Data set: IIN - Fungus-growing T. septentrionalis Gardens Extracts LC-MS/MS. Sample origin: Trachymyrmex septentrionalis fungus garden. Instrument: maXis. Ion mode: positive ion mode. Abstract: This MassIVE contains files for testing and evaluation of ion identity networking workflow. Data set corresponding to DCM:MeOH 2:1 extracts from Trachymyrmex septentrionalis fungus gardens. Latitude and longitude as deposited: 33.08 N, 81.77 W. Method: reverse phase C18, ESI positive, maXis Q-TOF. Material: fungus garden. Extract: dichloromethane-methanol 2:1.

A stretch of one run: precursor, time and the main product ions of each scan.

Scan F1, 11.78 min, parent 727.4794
|mz|RA|
|:-:|:-:|
|273.162|22|
|322.995|24|
|569.423|21|
|580.020|26|
|646.955|26|
|685.438|41|
|686.417|46|
|692.251|21|
|725.465|100|
|725.806|22|

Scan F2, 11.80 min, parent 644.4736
|mz|RA|
|:-:|:-:|
|261.217|11|
|454.388|7|
|482.912|8|
|511.138|7|
|516.357|7|
|584.218|9|
|617.241|9|
|640.916|13|
|641.416|9|
|644.464|100|

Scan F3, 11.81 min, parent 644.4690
|mz|RA|
|:-:|:-:|
|115.967|14|
|167.991|17|
|203.069|15|
|227.006|14|
|611.367|12|
|635.393|20|
|640.966|20|
|641.572|12|
|642.321|15|
|644.465|100|

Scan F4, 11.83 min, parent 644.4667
|mz|RA|
|:-:|:-:|
|362.281|6|
|362.340|11|
|373.251|15|
|385.328|17|
|429.292|11|
|511.132|15|
|580.002|9|
|640.952|6|
|641.536|6|
|644.472|100|

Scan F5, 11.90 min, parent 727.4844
|mz|RA|
|:-:|:-:|
|177.112|2|
|348.984|2|
|633.744|2|
|661.350|2|
|685.434|3|
|710.395|2|
|725.160|4|
|725.493|5|
|725.889|2|
|727.483|100|

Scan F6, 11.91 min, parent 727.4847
|mz|RA|
|:-:|:-:|
|263.231|1|
|445.004|2|
|449.080|2|
|641.361|2|
|686.464|1|
|713.423|1|
|724.832|3|
|725.164|2|
|725.460|4|
|727.486|100|

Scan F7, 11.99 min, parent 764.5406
|mz|RA|
|:-:|:-:|
|164.009|17|
|453.213|19|
|579.369|24|
|705.499|70|
|706.463|15|
|706.526|16|
|727.481|100|
|728.496|20|
|762.469|20|
|762.504|30|

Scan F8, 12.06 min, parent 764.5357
|mz|RA|
|:-:|:-:|
|120.966|25|
|579.356|45|
|599.519|20|
|621.466|22|
|622.492|39|
|705.493|78|
|706.505|34|
|727.475|100|
|728.484|20|
|764.524|40|

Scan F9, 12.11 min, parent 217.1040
|mz|RA|
|:-:|:-:|
|138.102|6|
|146.083|11|
|160.093|8|
|161.089|8|
|173.119|10|
|176.115|3|
|177.087|5|
|187.842|9|
|189.136|5|
|217.102|100|

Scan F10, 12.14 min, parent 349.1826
|mz|RA|
|:-:|:-:|
|125.122|33|
|138.049|44|
|261.121|41|
|347.158|100|

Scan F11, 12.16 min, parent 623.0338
|mz|RA|
|:-:|:-:|
|393.976|17|
|413.980|12|
|455.989|14|
|475.997|19|
|477.989|37|
|479.001|8|
|540.007|100|
|541.009|15|
|558.025|23|
|623.031|97|

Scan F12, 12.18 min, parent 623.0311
|mz|RA|
|:-:|:-:|
|393.969|14|
|413.977|16|
|415.980|13|
|455.986|14|
|457.983|14|
|475.995|25|
|477.990|34|
|540.003|76|
|558.012|31|
|623.029|100|
